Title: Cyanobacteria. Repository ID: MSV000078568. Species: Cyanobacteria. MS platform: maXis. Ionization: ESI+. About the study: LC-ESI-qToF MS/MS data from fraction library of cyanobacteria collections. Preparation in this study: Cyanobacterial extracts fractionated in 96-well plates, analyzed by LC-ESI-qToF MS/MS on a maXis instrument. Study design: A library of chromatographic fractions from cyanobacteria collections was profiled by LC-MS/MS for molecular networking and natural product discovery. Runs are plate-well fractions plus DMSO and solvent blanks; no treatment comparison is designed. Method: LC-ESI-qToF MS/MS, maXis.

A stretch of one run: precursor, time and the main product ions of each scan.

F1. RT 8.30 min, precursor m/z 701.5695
# MAJOR, over 15%
363.267 / 362.264
# MINOR, up to 15%
699.276 / 371.259 / 365.285 / 364.278

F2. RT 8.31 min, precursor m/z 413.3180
# MAJOR, over 15%
395.290 / 385.303 / 377.278 / 367.301 / 339.263 / 273.180 / 189.092 / 169.097 / 157.098 / 133.098

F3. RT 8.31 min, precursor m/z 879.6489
# MAJOR, over 15%
452.305 / 451.300
# MINOR, up to 15%
453.307 / 417.297 / 347.249 / 179.066 / 151.038

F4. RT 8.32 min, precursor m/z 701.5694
# MAJOR, over 15%
364.280 / 363.269 / 362.264
# MINOR, up to 15%
699.271 / 698.298 / 373.210 / 365.274 / 359.171 / 328.346 / 186.235

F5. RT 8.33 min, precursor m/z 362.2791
# MAJOR, over 15%
360.228 / 325.210 / 235.129 / 179.066

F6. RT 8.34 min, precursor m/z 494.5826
# MAJOR, over 15%
455.275 / 453.293 / 451.340 / 415.287 / 387.242 / 385.315 / 363.268 / 301.046 / 270.309 / 171.134

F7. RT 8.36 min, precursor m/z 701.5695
# MAJOR, over 15%
364.280 / 363.268 / 362.266
# MINOR, up to 15%
365.284

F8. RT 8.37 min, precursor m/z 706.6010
# MAJOR, over 15%
365.283 / 364.279 / 363.267 / 362.265
# MINOR, up to 15%
369.238 / 366.287

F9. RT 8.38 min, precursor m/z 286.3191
# MAJOR, over 15%
284.292 / 261.243 / 244.232 / 243.231 / 223.210 / 137.130
# MINOR, up to 15%
284.251 / 151.147 / 127.118 / 93.069

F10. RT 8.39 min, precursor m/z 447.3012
# MAJOR, over 15%
445.192 / 427.317 / 417.284 / 403.344 / 371.253 / 347.257 / 259.165 / 237.071 / 219.061 / 151.035

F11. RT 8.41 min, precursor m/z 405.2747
# MAJOR, over 15%
363.051 / 362.270 / 325.208 / 299.187 / 271.714 / 251.159 / 207.117 / 167.064 / 149.017 / 95.084

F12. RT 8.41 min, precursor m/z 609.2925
# MAJOR, over 15%
591.260 / 578.253 / 563.257 / 559.228 / 551.254 / 550.256 / 516.240 / 476.217 / 363.101 / 281.181

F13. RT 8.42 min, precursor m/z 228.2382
# MAJOR, over 15%
210.221 / 186.183 / 181.949 / 181.123 / 157.103 / 139.144 / 130.989 / 130.118 / 107.082 / 97.092

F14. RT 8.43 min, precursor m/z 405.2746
# MAJOR, over 15%
328.263 / 317.204 / 305.169 / 299.187 / 298.780 / 282.180 / 281.182 / 263.183 / 245.237 / 223.097

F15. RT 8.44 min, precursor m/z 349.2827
# MAJOR, over 15%
347.258 / 333.274 / 271.124 / 198.092 / 175.146 / 167.063 / 155.103 / 150.073 / 148.084 / 47.057

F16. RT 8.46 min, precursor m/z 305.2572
# MAJOR, over 15%
303.231 / 287.235 / 235.169 / 193.123 / 175.147 / 161.095 / 151.108 / 149.091 / 105.068 / 95.089

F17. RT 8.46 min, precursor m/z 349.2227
# MAJOR, over 15%
347.257 / 331.264 / 285.177 / 265.795 / 219.181 / 213.040 / 173.142 / 166.161 / 151.109 / 131.991

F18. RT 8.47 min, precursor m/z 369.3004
# MAJOR, over 15%
367.334 / 367.176 / 307.813 / 287.164 / 201.084 / 187.148 / 173.126 / 165.123 / 140.998 / 105.069

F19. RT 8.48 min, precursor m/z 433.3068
# MAJOR, over 15%
431.260 / 416.284 / 415.280 / 405.208 / 251.155 / 239.145 / 226.949 / 161.062 / 158.961 / 123.118

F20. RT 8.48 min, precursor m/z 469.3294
# MAJOR, over 15%
467.535 / 467.310 / 466.533 / 453.287 / 391.265 / 371.297 / 369.230 / 290.195 / 212.239
# MINOR, up to 15%
135.082

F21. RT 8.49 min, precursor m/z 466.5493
# MAJOR, over 15%
464.293 / 404.017 / 390.112 / 343.197 / 238.139 / 233.183 / 223.110 / 179.067 / 158.080 / 148.081

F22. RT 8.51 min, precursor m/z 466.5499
# MAJOR, over 15%
464.284 / 435.708 / 412.906 / 329.170 / 316.964 / 275.193 / 257.234 / 239.200 / 191.064 / 179.067

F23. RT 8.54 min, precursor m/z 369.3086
# MAJOR, over 15%
367.266 / 367.208 / 351.270 / 350.305 / 346.227 / 341.215 / 314.338 / 299.183 / 254.232 / 223.142

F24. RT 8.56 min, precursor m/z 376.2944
# MAJOR, over 15%
374.272 / 357.284 / 334.160 / 323.148 / 243.961 / 221.153 / 203.144 / 181.995 / 180.107 / 130.027

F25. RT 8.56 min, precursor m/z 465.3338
# MAJOR, over 15%
463.321 / 449.305 / 445.269 / 421.299 / 363.231 / 359.243 / 275.230 / 251.141 / 179.067 / 145.064

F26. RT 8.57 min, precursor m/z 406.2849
# MAJOR, over 15%
373.311 / 362.223 / 345.169 / 325.209 / 281.174 / 269.213 / 167.034 / 157.095 / 149.024 / 113.054

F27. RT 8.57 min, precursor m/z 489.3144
# MAJOR, over 15%
487.775 / 487.321 / 452.273 / 384.288 / 288.921 / 259.169 / 233.113 / 231.132 / 225.120 / 177.005

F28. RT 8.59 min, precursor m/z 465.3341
# MAJOR, over 15%
463.327 / 449.301 / 431.314 / 421.305 / 305.113 / 259.167 / 242.280 / 180.070 / 179.067 / 151.034

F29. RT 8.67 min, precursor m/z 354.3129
# MAJOR, over 15%
309.262 / 308.257 / 130.085
# MINOR, up to 15%
337.287 / 336.286 / 333.300 / 331.309 / 319.314 / 141.126 / 131.086

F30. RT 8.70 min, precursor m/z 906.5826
# MAJOR, over 15%
554.259 / 553.256 / 465.318
# MINOR, up to 15%
555.261 / 553.344 / 466.324 / 377.289
